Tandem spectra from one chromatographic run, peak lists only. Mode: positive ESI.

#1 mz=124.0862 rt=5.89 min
mzs <- c(124.0850, 80.0481, 84.9622, 96.0421, 84.0451, 115.9596, 82.0642)
intensities <- c(999, 133, 129, 120, 89, 89, 67)

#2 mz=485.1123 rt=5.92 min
mzs <- c(485.1154, 267.1037, 483.2838, 245.0139, 311.0836, 299.0816, 334.8329, 416.9167, 270.0070, 345.9146, 404.1891, 297.0213, 416.8612, 198.9917)
intensities <- c(999, 54, 49, 47, 45, 42, 39, 39, 37, 37, 37, 34, 34, 31)

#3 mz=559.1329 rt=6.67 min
mzs <- c(559.1318, 298.0828, 183.1030, 299.0782, 519.9214, 80.9442, 219.0090, 216.0107, 515.0135, 173.9743, 556.3347, 230.0222, 301.0796, 115.9672)
intensities <- c(999, 54, 40, 40, 39, 37, 36, 33, 33, 32, 29, 28, 28, 27)

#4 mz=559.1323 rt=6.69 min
mzs <- c(559.1348, 80.9521, 278.9108, 293.1050, 209.0103, 277.8247, 408.8561, 257.9166, 132.9857, 390.9440, 152.9712, 183.9616, 269.0014, 284.8717)
intensities <- c(999, 76, 61, 61, 53, 53, 44, 42, 40, 40, 38, 38, 38, 38)

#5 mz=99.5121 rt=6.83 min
mzs <- c(97.0103, 88.0035, 98.0024, 79.0000, 83.9971, 94.9462)
intensities <- c(999, 694, 169, 157, 124, 45)

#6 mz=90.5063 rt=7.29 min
mzs <- c(88.0038, 88.5008)
intensities <- c(999, 390)

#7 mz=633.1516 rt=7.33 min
mzs <- c(633.1490, 373.0956, 216.0063, 200.1333, 224.0646, 495.0048, 263.0970, 262.0996, 431.0847, 236.0643, 208.0388, 211.0244, 267.1159, 355.0655)
intensities <- c(999, 46, 44, 35, 35, 30, 27, 26, 25, 24, 23, 21, 21, 21)

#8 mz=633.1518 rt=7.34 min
mzs <- c(633.1483, 287.0038, 223.0652, 225.0673, 356.0654, 373.0943, 167.0566, 372.1075, 233.1386, 361.0630, 405.2319, 291.1361, 283.0262, 305.9793)
intensities <- c(999, 40, 39, 35, 34, 29, 28, 28, 26, 26, 25, 25, 24, 24)

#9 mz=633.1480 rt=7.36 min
mzs <- c(633.1512, 184.8996, 567.8310, 227.0548, 240.0930, 225.0428, 540.6597, 265.2018, 356.0568, 244.8430, 283.0572, 357.0641, 556.6719, 450.9477)
intensities <- c(999, 100, 83, 67, 64, 58, 58, 56, 56, 53, 50, 50, 47, 45)

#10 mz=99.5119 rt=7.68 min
mzs <- c(97.0091, 88.0009, 98.0055, 78.9963, 79.9977, 83.9988, 83.0840, 82.9925)
intensities <- c(999, 232, 232, 133, 116, 112, 95, 91)

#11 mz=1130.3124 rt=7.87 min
mzs <- c(355.0703, 429.0934, 239.0928, 299.0622, 356.0733, 1130.3130, 430.0875, 295.1030, 281.0511, 225.0426, 503.1069, 285.0118, 221.0839, 1128.3154)
intensities <- c(999, 910, 741, 617, 600, 413, 412, 393, 392, 356, 303, 291, 273, 247)

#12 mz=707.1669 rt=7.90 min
mzs <- c(707.1707, 356.0704, 297.0854, 431.1038, 447.1190, 375.1680, 210.9782, 563.4951, 357.0647, 355.0748, 445.1367, 565.5430, 226.0405, 301.0590)
intensities <- c(999, 48, 47, 47, 45, 44, 40, 40, 39, 37, 36, 36, 35, 32)

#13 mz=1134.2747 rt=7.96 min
mzs <- c(1134.2727, 429.0891, 355.0675, 356.0724, 299.0614, 239.0949, 430.0923, 431.0877, 1130.3154, 225.0435, 357.0690, 504.1036, 221.0833, 240.0946)
intensities <- c(999, 353, 336, 331, 276, 230, 217, 190, 186, 181, 167, 142, 134, 125)

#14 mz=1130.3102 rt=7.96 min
mzs <- c(355.0689, 239.0934, 299.0615, 429.0879, 221.0830, 359.0290, 225.0429, 281.0500, 430.0918, 285.0140, 149.0458, 207.0279, 147.0658, 503.1053)
intensities <- c(999, 677, 673, 556, 401, 401, 394, 353, 318, 275, 252, 252, 246, 242)

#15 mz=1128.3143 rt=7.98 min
mzs <- c(355.0699, 429.0900, 239.0949, 225.0419, 299.0603, 221.0824, 295.1041, 149.0454, 1128.3223, 359.0251, 430.0847, 503.1053, 356.0735, 285.0114)
intensities <- c(999, 601, 554, 486, 484, 448, 373, 317, 308, 292, 260, 227, 214, 199)

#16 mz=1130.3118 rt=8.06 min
mzs <- c(299.0628, 429.0866, 355.0692, 239.0937, 149.0454, 356.0690, 281.0499, 225.0417, 300.0598, 221.0853, 167.0558, 147.0658, 430.0872, 1130.3170)
intensities <- c(999, 591, 587, 566, 379, 373, 331, 329, 312, 304, 299, 281, 272, 252)

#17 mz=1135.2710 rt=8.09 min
mzs <- c(1135.2725, 1133.2737, 357.0658, 239.0962, 299.0588, 225.0419, 359.0302, 149.0408, 429.0892, 167.0549, 1131.3175, 431.0872, 432.0902, 221.0810)
intensities <- c(999, 783, 187, 160, 137, 116, 110, 105, 103, 97, 96, 85, 84, 78)

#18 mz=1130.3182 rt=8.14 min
mzs <- c(355.0678, 239.0946, 299.0605, 429.0899, 359.0303, 281.0508, 149.0434, 356.0707, 225.0426, 221.0834, 357.0658, 503.1078, 285.0091, 341.0178)
intensities <- c(999, 922, 827, 807, 588, 488, 470, 404, 347, 334, 334, 327, 293, 289)

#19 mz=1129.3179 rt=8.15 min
mzs <- c(299.0602, 355.0697, 429.0862, 239.0955, 225.0433, 356.0697, 285.0078, 221.0832, 430.0906, 149.0435, 359.0261, 357.0634, 300.0602, 240.0930)
intensities <- c(999, 906, 766, 732, 422, 359, 347, 323, 323, 320, 300, 297, 267, 266)

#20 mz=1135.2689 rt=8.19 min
mzs <- c(1133.2727, 1135.2720, 239.0960, 357.0661, 355.0704, 301.0577, 149.0438, 300.0622, 240.0958, 429.0863, 221.0813, 359.0323, 226.0441, 356.0785)
intensities <- c(999, 725, 225, 185, 172, 138, 133, 133, 131, 120, 112, 109, 108, 106)

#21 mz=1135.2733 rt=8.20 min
mzs <- c(1135.2699, 1133.2745, 355.0703, 429.0897, 239.0966, 299.0624, 357.0701, 1132.3206, 356.0667, 240.0925, 1131.3113, 149.0443, 225.0409, 431.0906)
intensities <- c(999, 949, 183, 181, 173, 153, 123, 102, 100, 97, 93, 89, 88, 86)

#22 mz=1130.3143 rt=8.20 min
mzs <- c(355.0708, 429.0869, 299.0603, 239.0942, 225.0421, 221.0836, 359.0300, 281.0516, 240.0958, 357.0688, 149.0444, 430.0891, 207.0320, 503.1064)
intensities <- c(999, 853, 723, 515, 440, 431, 416, 331, 280, 276, 263, 254, 250, 235)

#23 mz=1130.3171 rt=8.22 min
mzs <- c(355.0690, 429.0865, 239.0943, 299.0620, 221.0827, 430.0900, 356.0695, 149.0455, 359.0262, 225.0423, 1130.3193, 503.1049, 281.0496, 295.0996)
intensities <- c(999, 828, 805, 596, 407, 395, 367, 355, 341, 321, 314, 300, 280, 247)

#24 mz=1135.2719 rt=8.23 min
mzs <- c(1135.2711, 1133.2750, 431.0882, 355.0716, 356.0724, 429.0943, 1131.3124, 241.0925, 357.0674, 430.0908, 299.0614, 239.0947, 1132.3097, 432.0804)
intensities <- c(999, 893, 119, 115, 115, 108, 106, 100, 99, 87, 84, 75, 73, 69)

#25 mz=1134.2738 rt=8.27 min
mzs <- c(1134.2704, 355.0715, 239.0960, 430.0904, 149.0435, 225.0426, 299.0629, 221.0834, 429.0878, 356.0692, 1131.3182, 431.0880, 281.0538, 301.0561)
intensities <- c(999, 337, 252, 240, 231, 208, 202, 193, 190, 181, 158, 145, 127, 123)

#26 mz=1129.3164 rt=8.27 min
mzs <- c(355.0688, 299.0624, 225.0430, 239.0943, 149.0443, 221.0832, 359.0284, 429.0908, 281.0479, 356.0707, 341.0180, 300.0636, 240.0970, 167.0559)
intensities <- c(999, 969, 940, 821, 596, 527, 501, 500, 480, 432, 376, 336, 314, 272)

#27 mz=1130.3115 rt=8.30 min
mzs <- c(355.0684, 299.0612, 239.0943, 359.0283, 225.0434, 429.0875, 356.0691, 285.0094, 1130.3168, 503.1061, 149.0436, 281.0495, 300.0628, 221.0821)
intensities <- c(999, 756, 639, 586, 580, 560, 361, 348, 305, 292, 288, 285, 275, 248)

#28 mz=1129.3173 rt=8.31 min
mzs <- c(429.0881, 355.0679, 299.0618, 239.0955, 225.0405, 503.1085, 356.0711, 281.0503, 1129.3119, 285.0104, 359.0303, 430.0879, 295.1033, 221.0831)
intensities <- c(999, 918, 840, 828, 512, 470, 460, 356, 342, 316, 316, 313, 306, 297)

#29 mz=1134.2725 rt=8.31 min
mzs <- c(1134.2727, 239.0950, 355.0689, 299.0645, 429.0877, 221.0833, 357.0622, 431.0891, 225.0451, 1131.3055, 149.0445, 356.0701, 430.0862, 285.0124)
intensities <- c(999, 400, 364, 350, 326, 256, 232, 215, 201, 193, 178, 171, 165, 160)

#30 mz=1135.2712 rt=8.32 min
mzs <- c(1135.2668, 1133.2739, 356.0705, 431.0856, 239.0954, 299.0648, 300.0612, 1132.3209, 240.0949, 355.0715, 430.0910, 429.0919, 357.0613, 358.0672)
intensities <- c(999, 910, 211, 175, 169, 133, 125, 121, 118, 116, 112, 110, 103, 102)

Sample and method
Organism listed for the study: Homo sapiens
MS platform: maXis
Preparation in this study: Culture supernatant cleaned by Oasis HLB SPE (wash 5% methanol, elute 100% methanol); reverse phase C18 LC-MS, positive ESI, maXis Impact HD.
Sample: material: culture supernatant; medium: tryptic soy broth; method: C18 reverse phase, positive ESI, maXis Impact HD; setting: anaerobic; strain: Peptoniphilus sp. BV3AC2; extract: SPE, 100% methanol elution
Study: HMP cultures full set
Repository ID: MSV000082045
